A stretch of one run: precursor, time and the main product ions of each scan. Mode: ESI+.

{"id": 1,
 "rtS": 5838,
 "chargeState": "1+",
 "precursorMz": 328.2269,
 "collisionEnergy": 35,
 "mass_to_charge": [310.2968,309.2241,300.2716,286.2963,284.2308,270.2635,268.2927,260.1034,258.2859,242.2089],
 "RelativeIntensity": [18,8,4,100,6,12,46,4,2,3]}

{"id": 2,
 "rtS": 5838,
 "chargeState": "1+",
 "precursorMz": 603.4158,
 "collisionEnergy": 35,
 "mass_to_charge": [585.5546,584.5294,409.3123],
 "RelativeIntensity": [2,5,100]}

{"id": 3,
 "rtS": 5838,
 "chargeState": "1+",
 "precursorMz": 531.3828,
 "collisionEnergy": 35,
 "mass_to_charge": [513.5513,512.5191,502.5399,501.5467,489.4505,487.4398,485.2333,471.4603,461.4957,447.3973,443.4948,433.4340,432.4687,417.3895,415.4646,405.3396,403.3422,401.3433,389.2109,387.4551,373.2919,372.3301,363.3046,361.3345,359.3992,357.2720,345.3354,343.3864,333.4058,331.2897,329.2783,291.2578,289.1511,247.1911,245.2853,231.2480],
 "RelativeIntensity": [13,5,7,4,83,3,3,100,7,5,6,7,5,3,3,3,5,5,6,9,10,5,7,3,4,3,9,4,3,3,4,3,3,3,3,3]}

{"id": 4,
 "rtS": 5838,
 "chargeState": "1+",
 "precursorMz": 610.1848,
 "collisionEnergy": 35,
 "mass_to_charge": [592.5219,591.4627,577.2538,549.3588,415.3032,371.1182,355.1122,284.9619,281.1483,267.1072,221.0982],
 "RelativeIntensity": [3,5,3,3,2,4,100,3,9,18,5]}

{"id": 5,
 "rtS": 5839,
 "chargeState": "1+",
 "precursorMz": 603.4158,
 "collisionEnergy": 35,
 "mass_to_charge": [410.3259,409.3530],
 "RelativeIntensity": [21,100]}

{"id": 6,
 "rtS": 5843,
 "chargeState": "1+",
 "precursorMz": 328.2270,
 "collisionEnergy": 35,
 "mass_to_charge": [310.3413,300.2209,287.3264,286.2775,284.2468,270.2523,268.2286,260.2788,258.2604,242.2339],
 "RelativeIntensity": [16,5,2,100,6,12,41,4,2,3]}

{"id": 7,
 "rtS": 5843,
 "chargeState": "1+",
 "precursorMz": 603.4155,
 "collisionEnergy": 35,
 "mass_to_charge": [584.5301,409.3610],
 "RelativeIntensity": [2,100]}

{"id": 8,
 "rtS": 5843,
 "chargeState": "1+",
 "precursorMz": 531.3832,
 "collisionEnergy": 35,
 "mass_to_charge": [513.5237,512.6199,503.4897,502.4695,501.3476,489.4084,473.6528,471.4855,470.8391,461.5150,443.5162,442.3541,433.4369,432.4557,419.4295,417.4604,405.3735,403.4120,401.4616,391.3657,389.3317,386.7043,377.3950,375.3911,373.3476,372.4251,363.3386,361.3510,359.2980,349.3719,345.3304,343.2473,317.2722,305.3746,275.2558,247.1473],
 "RelativeIntensity": [11,11,7,10,7,99,4,100,6,8,6,5,8,7,4,4,5,5,5,6,5,5,4,5,10,6,7,5,4,4,8,6,5,4,4,4]}

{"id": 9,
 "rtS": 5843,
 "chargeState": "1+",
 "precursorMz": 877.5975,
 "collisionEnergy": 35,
 "mass_to_charge": [859.5792,858.8154,835.7743,834.8845,817.7097,816.8107,815.8362,799.7722,793.6279,789.7687,775.5645,765.5906,757.6794,751.5491,747.6945,739.6399,733.5855,715.6733,705.9553,697.8100,689.0656,661.8162,645.7712,629.5943,605.5997,603.5599,589.5658,583.5286,573.6157,565.6317,561.1787,547.5136,540.7432,537.4754,469.2389,449.3136],
 "RelativeIntensity": [19,24,42,15,100,26,6,7,7,9,31,7,21,5,10,6,9,24,5,9,6,9,8,8,7,6,9,10,8,20,6,19,6,6,5,7]}

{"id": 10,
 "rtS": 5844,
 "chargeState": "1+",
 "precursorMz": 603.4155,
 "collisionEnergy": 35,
 "mass_to_charge": [410.3416,409.3670],
 "RelativeIntensity": [20,100]}

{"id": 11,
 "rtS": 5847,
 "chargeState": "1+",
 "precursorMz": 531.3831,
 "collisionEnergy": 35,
 "mass_to_charge": [513.5917,512.5696,503.5084,502.5333,501.5236,489.5021,473.4711,471.4263,461.5565,447.4236,442.7254,433.4042,432.3700,419.2592,405.4188,401.4623,387.3671,375.3566,373.3848,372.2576,363.4085,361.2836,359.4312,357.3203,349.3173,347.4214,345.4101,343.3411,323.3246,321.3954,319.3912,317.3696,305.3082,273.1132,247.1614,233.2253],
 "RelativeIntensity": [13,5,6,6,6,81,6,100,6,3,3,7,6,5,6,4,9,3,9,3,10,3,5,4,3,4,7,5,3,3,3,4,3,3,4,4]}

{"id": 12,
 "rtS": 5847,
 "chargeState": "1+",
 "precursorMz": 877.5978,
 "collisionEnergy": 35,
 "mass_to_charge": [859.5840,858.6785,835.6050,834.8864,831.0599,817.7717,816.8810,775.7411,757.7882,757.0817,733.7613,715.7659,705.9234,697.8015,683.6832,645.6938,633.6988,631.7092,621.3808,617.8060,603.5202,599.1033,589.7188,587.4341,586.2889,583.4235,573.7760,565.5657,549.5707,547.4939,505.5906,479.5695,477.5022,475.3612,461.4248,435.1675],
 "RelativeIntensity": [29,22,40,12,6,100,27,56,27,11,19,16,13,10,6,8,9,10,8,6,9,7,9,6,8,6,8,21,8,22,8,7,8,13,7,7]}

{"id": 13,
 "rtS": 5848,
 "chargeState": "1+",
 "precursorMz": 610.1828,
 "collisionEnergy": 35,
 "mass_to_charge": [592.4892,591.4240,577.3335,549.4540,415.2388,370.9993,355.1019,284.9957,281.1812,267.0704,221.0644],
 "RelativeIntensity": [3,5,2,6,3,4,100,3,8,19,4]}

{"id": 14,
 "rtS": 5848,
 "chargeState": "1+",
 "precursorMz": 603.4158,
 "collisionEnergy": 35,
 "mass_to_charge": [410.3252,409.3141],
 "RelativeIntensity": [22,100]}

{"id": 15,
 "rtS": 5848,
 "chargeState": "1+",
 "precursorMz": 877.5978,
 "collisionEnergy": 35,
 "mass_to_charge": [861.7222,860.6483,859.6171,847.5037,836.6754,835.6513,818.6638,817.6138,776.6991,775.6705,758.7204,757.6553,743.4140,739.4200,733.7692,729.6056,716.7553,715.7407,705.8650,698.8105,697.6078,691.8337,665.8167,633.0425,621.5875,617.5241,606.8776,603.4100,600.6125,566.3167,563.5969,548.4919,547.4817,487.4324,477.4126,415.3963],
 "RelativeIntensity": [8,13,22,10,17,46,28,100,13,50,19,61,7,8,17,9,8,56,7,7,14,6,10,6,6,7,10,8,6,8,6,6,15,8,10,6]}

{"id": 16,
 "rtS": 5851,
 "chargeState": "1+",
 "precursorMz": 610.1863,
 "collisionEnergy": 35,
 "mass_to_charge": [592.5714,591.4604,549.3246,371.0060,355.1260,285.0984,281.0814,267.0056,221.1104],
 "RelativeIntensity": [2,4,3,5,100,2,10,18,5]}

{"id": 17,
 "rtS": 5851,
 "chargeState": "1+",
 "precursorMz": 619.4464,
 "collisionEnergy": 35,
 "mass_to_charge": [601.5891,600.7177,409.2998],
 "RelativeIntensity": [4,3,100]}

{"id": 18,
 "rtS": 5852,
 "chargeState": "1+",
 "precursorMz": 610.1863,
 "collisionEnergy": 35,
 "mass_to_charge": [592.6001,576.9736,371.0074,356.1155,355.1176,284.9861,281.1225,268.1344,267.0114,221.1387],
 "RelativeIntensity": [3,2,4,22,100,2,10,4,16,6]}

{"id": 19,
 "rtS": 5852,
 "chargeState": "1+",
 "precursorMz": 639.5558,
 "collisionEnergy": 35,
 "mass_to_charge": [623.2590,622.5196,621.6205,620.9244,611.4904,607.3652,605.9247,602.8798,597.7393,593.0757,589.2775,581.0309,579.3799,578.5028,575.4318,565.3070,553.4586,551.4680,539.1534,466.7325,430.0519,429.1102,427.4603,406.8461,405.1289,398.2931,389.3124,387.2114,381.2913,371.3561,369.2988,359.3015,351.0860,249.1609,205.0148,191.1310],
 "RelativeIntensity": [6,9,85,58,30,12,5,6,5,9,5,8,10,6,7,6,5,6,6,5,6,6,8,70,7,6,100,43,5,20,15,5,8,8,10,7]}

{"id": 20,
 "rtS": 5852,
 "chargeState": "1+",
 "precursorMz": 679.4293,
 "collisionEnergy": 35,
 "mass_to_charge": [662.2520,661.5295,660.6874,650.8152,648.7828,647.5519,643.4716,633.7175,632.6434,622.0729,621.1660,619.6750,617.5685,616.6883,615.5930,605.5082,591.3959,575.5714,565.9320,556.4995,548.7713,533.4174,532.4521,521.7328,520.5880,514.6174,485.4294,480.3441,457.7925,433.2737,428.9861,391.3674,379.1525,369.3210,347.2309,205.1083],
 "RelativeIntensity": [6,100,43,7,6,6,28,12,4,8,11,7,6,4,9,11,9,7,7,4,4,4,4,4,4,5,43,4,4,6,6,8,6,5,4,5]}

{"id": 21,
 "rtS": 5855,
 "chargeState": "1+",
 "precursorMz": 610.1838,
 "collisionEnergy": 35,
 "mass_to_charge": [592.6635,576.9244,371.0286,356.0945,355.1467,284.9363,281.0904,268.0330,267.0244,221.1184],
 "RelativeIntensity": [2,2,6,26,100,3,9,4,17,5]}

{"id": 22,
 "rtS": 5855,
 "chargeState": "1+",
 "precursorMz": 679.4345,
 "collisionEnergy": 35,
 "mass_to_charge": [662.4311,661.2607,643.6234,634.8013,621.4575,619.5848,617.2729,605.5650,581.4783,565.5164,563.6841,548.4545,547.2167,537.5379,521.4953,518.5816,515.4362,507.3691,497.5103,485.5184,483.4172,477.5676,473.1727,436.7612,434.1786,405.1613,401.3728,399.1522,386.8830,381.4176,373.0777,369.3705,349.3837,335.1231,307.3215,265.1949],
 "RelativeIntensity": [5,100,26,7,7,12,5,5,3,6,4,3,3,3,7,3,3,12,10,33,3,3,4,3,3,3,5,3,6,3,3,4,4,3,3,4]}

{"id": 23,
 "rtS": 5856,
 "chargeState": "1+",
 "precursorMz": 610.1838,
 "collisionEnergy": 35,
 "mass_to_charge": [593.5515,579.2581,577.8098,416.1675,372.9969,372.0275,371.0543,357.1957,356.1628,355.1414,285.8811,284.9316,283.0517,282.1133,281.0790,269.1984,268.1329,267.0078,250.9169,222.0949,221.0540],
 "RelativeIntensity": [8,3,3,3,3,5,4,45,100,98,3,4,3,8,11,7,13,23,2,3,6]}

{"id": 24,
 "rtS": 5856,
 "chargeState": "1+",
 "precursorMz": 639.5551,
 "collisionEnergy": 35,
 "mass_to_charge": [622.6423,621.5566,620.3957,611.5811,606.6278,603.4078,593.7325,583.4302,579.4114,578.7539,575.4835,563.8334,553.4561,523.1939,509.3605,495.1581,427.2028,413.2968,409.3098,407.0530,406.4370,405.2689,398.4357,389.3760,388.7363,387.3580,386.7380,371.3492,369.3138,367.3608,351.2052,249.2757,247.1520,219.0951,204.9759,191.0624],
 "RelativeIntensity": [4,100,29,23,4,11,5,5,7,5,5,5,5,5,9,5,4,5,5,45,18,11,4,83,12,24,8,13,13,4,5,5,4,4,8,5]}

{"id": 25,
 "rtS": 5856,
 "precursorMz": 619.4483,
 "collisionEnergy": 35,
 "mass_to_charge": [601.4492,600.4938,489.1737,409.3207],
 "RelativeIntensity": [7,3,3,100]}

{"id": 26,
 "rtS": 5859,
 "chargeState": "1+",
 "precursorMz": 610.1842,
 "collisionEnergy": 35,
 "mass_to_charge": [592.6344,371.0231,356.1044,355.1548,285.0004,281.1240,268.1266,267.0027,221.0825],
 "RelativeIntensity": [2,4,29,100,2,8,3,17,5]}

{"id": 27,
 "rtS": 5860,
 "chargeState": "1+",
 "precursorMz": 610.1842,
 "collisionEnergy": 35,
 "mass_to_charge": [594.6601,593.5011,579.1676,577.9438,373.1699,372.0695,371.0422,357.1058,356.1354,355.0984,285.9364,284.9766,283.1187,282.1300,281.0898,269.0362,268.0352,267.0269,251.0055,222.1259,221.0903],
 "RelativeIntensity": [3,7,3,4,3,4,4,38,100,83,3,3,3,7,10,7,9,19,2,3,7]}

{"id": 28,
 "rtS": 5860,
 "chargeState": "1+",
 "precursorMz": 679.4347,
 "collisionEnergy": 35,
 "mass_to_charge": [664.5773,662.4725,661.4377,660.5981,644.3766,643.5299,635.6215,634.5578,623.4192,621.6439,620.2420,619.3920,618.6698,616.9293,615.3666,605.3519,590.9279,573.5336,565.6669,561.5990,551.2607,549.4589,547.3718,533.4247,521.4488,519.9965,513.9711,507.2929,497.5664,493.1279,453.2098,436.9312,399.2974,387.3798,349.3077,331.1267],
 "RelativeIntensity": [3,9,100,24,5,27,4,3,3,9,4,7,6,3,7,8,8,3,3,5,5,8,6,4,31,3,4,4,5,4,4,3,8,5,9,4]}

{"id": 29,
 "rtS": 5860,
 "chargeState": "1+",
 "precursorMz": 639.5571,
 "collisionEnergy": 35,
 "mass_to_charge": [621.6191,620.6472,611.5558,603.5392,593.4767,589.3216,579.5002,578.6776,577.9732,575.3350,557.4629,553.9157,551.5578,509.2728,463.2986,451.1520,430.0909,429.4045,411.5013,407.4105,406.7592,404.4041,389.3373,387.2739,373.3595,371.2757,369.3333,356.6606,319.1838,312.8111,309.3711,302.9750,285.3306,235.1544,219.1627,205.0233],
 "RelativeIntensity": [100,32,31,7,9,5,11,6,6,4,5,5,4,6,5,5,6,5,5,11,45,5,87,35,6,25,15,5,6,5,5,8,6,5,4,5]}

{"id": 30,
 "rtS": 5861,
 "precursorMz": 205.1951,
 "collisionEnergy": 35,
 "mass_to_charge": [177.1737,163.0719,149.0781,135.0461,123.1192,121.0825,109.0839,106.9630,95.0151,81.0614],
 "RelativeIntensity": [2,11,100,36,10,16,23,6,19,3]}

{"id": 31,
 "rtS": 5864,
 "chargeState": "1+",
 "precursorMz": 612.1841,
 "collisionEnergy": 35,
 "mass_to_charge": [594.4619,593.4797,579.0377,577.8989,373.0135,372.1006,370.9769,357.1950,356.1562,355.1385,284.9598,283.1798,282.1360,281.2450,268.9991,268.0231,267.0154,250.8767,222.0651,221.1408],
 "RelativeIntensity": [4,6,2,3,3,7,3,55,100,99,4,5,8,12,8,11,20,2,5,8]}

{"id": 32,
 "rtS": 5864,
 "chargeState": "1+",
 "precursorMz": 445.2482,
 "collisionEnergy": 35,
 "mass_to_charge": [429.1876,427.4256,426.5179,401.3591,399.3648,391.4154,390.4681,389.3936,383.3575,374.3737,373.3434,372.3605,371.4105,358.2859,357.3236,346.3166,345.2943,341.1001,307.1934,306.1589,305.1881,287.2630,286.2662,283.1757,274.2492,273.1857,261.1856,260.1242,257.2025,249.1334,247.2204,245.2139,235.1234,234.0595,233.1721,196.1564],
 "RelativeIntensity": [32,48,21,11,43,42,11,9,54,16,23,28,28,19,11,13,12,9,100,24,25,12,11,10,9,10,24,9,9,9,9,12,14,12,10,20]}

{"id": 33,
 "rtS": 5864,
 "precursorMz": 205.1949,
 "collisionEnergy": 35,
 "mass_to_charge": [187.0854,177.1393,163.9152,163.0587,149.0405,135.0313,123.0210,121.0366,109.0673,107.0238,95.0721,81.0486],
 "RelativeIntensity": [2,3,2,11,100,36,9,15,23,5,17,3]}

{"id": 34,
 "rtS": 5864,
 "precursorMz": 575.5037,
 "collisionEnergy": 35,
 "mass_to_charge": [558.3303,557.5259,556.8141,547.1473,543.1153,539.5599,531.1299,529.8865,519.4200,517.3909,515.9866,515.3575,501.3566,499.2657,489.4771,487.5859,475.5034,473.3827,461.6818,459.2942,457.3785,447.3733,435.5038,421.1816,403.3875,391.4624,385.0737,375.4225,353.2017,335.3127,319.2642,263.3174,249.2425,245.2523,239.2770,235.2149],
 "RelativeIntensity": [19,100,43,11,26,13,10,34,10,66,10,25,31,9,11,12,12,13,10,11,17,12,9,8,11,8,12,16,9,9,36,31,14,14,13,9]}

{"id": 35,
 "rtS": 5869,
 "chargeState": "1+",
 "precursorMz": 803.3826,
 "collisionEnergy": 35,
 "mass_to_charge": [785.6559,784.6537,775.6959,743.8322,742.5632,702.7164,671.3878,653.4265,625.3163,403.3090,401.4431,271.1343],
 "RelativeIntensity": [9,11,2,2,2,3,53,5,4,4,3,100]}

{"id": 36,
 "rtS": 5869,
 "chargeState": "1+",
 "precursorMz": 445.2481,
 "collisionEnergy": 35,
 "mass_to_charge": [429.2163,428.4364,427.4075,417.4376,401.4324,399.2980,391.3399,386.4493,383.3363,374.2567,373.3166,372.3174,371.3707,358.4061,357.3254,346.3102,345.2983,344.3667,333.2034,307.1522,306.1693,305.2641,297.3179,287.2502,286.3205,273.1935,272.1460,269.2210,261.2045,260.2003,259.2082,257.2167,245.0883,234.2484,233.1886,196.1485],
 "RelativeIntensity": [35,23,40,10,11,35,46,9,57,23,30,27,27,20,21,11,12,11,11,100,21,23,10,11,10,13,9,9,21,9,9,9,13,16,12,24]}

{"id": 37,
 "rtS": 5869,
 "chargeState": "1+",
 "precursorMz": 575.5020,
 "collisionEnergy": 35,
 "mass_to_charge": [557.5356,556.5905,545.4294,543.4468,539.2505,531.5103,529.3316,519.4573,517.4656,515.4116,514.3478,513.4915,503.4016,501.4797,487.4588,485.1659,475.4539,445.1306,443.4219,415.1019,413.3946,403.2643,397.4884,373.4051,369.1335,363.2803,319.3676,306.7106,301.2225,295.1344,269.1829,241.1148,239.1209,203.2000,189.1495,175.1528],
 "RelativeIntensity": [100,24,8,12,10,15,14,9,17,14,6,6,6,18,13,4,6,7,8,6,5,12,5,11,7,5,25,4,4,6,4,5,11,5,6,11]}

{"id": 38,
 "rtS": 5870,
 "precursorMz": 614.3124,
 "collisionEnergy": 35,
 "mass_to_charge": [597.3814,596.3737,595.3480,585.5584,581.3024,577.4313,567.5438,555.5156,547.1246,539.4423,530.6345,525.4483,483.2888,416.1176,415.2493,390.9789,373.9800,373.1086,359.1941,358.1792,357.0941,356.1157,355.1559,287.1616,283.9926,283.0536,282.1783,281.2780,270.1253,269.0477,268.0244,267.1179,265.0893,223.0956,222.1525,221.0899],
 "RelativeIntensity": [20,22,20,4,4,3,8,3,3,6,4,4,4,3,8,3,5,4,25,60,100,70,28,4,6,11,9,4,10,15,7,12,4,6,3,6]}

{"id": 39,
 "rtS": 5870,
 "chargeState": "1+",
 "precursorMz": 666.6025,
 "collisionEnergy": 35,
 "mass_to_charge": [649.4676,648.6078,634.4484,623.8191,622.7494,621.6024,620.6165,617.2811,610.2232,607.6342,606.4547,602.5177,591.7040,585.6074,576.3765,538.5780,537.9261,517.7656,514.4976,504.1810,492.4846,489.4960,485.4831,466.4714,453.5517,451.2054,412.4419,409.3749,380.3239,378.1613,348.9387,341.4106,336.7910,335.2073,324.8265,311.3119],
 "RelativeIntensity": [17,100,17,6,4,9,10,12,18,8,8,6,5,5,5,7,11,5,7,5,4,4,7,5,4,8,6,6,4,5,10,6,14,4,8,8]}

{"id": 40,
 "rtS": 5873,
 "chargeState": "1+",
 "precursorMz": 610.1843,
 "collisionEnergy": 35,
 "mass_to_charge": [591.4951,576.9789,370.9827,355.1207,284.8814,281.0550,267.1168,221.0713],
 "RelativeIntensity": [3,2,4,100,3,11,19,6]}

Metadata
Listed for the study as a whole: Petroselinum crispum, blank sample
Mass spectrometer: LTQ-FT (Thermo Fisher Scientific)
Run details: organism: Petroselinum crispum; tissue: root; cultivar: Paramount; treatment: cultivation shelf grown, 34S labeled
Study: LC-MS analysis of parsley
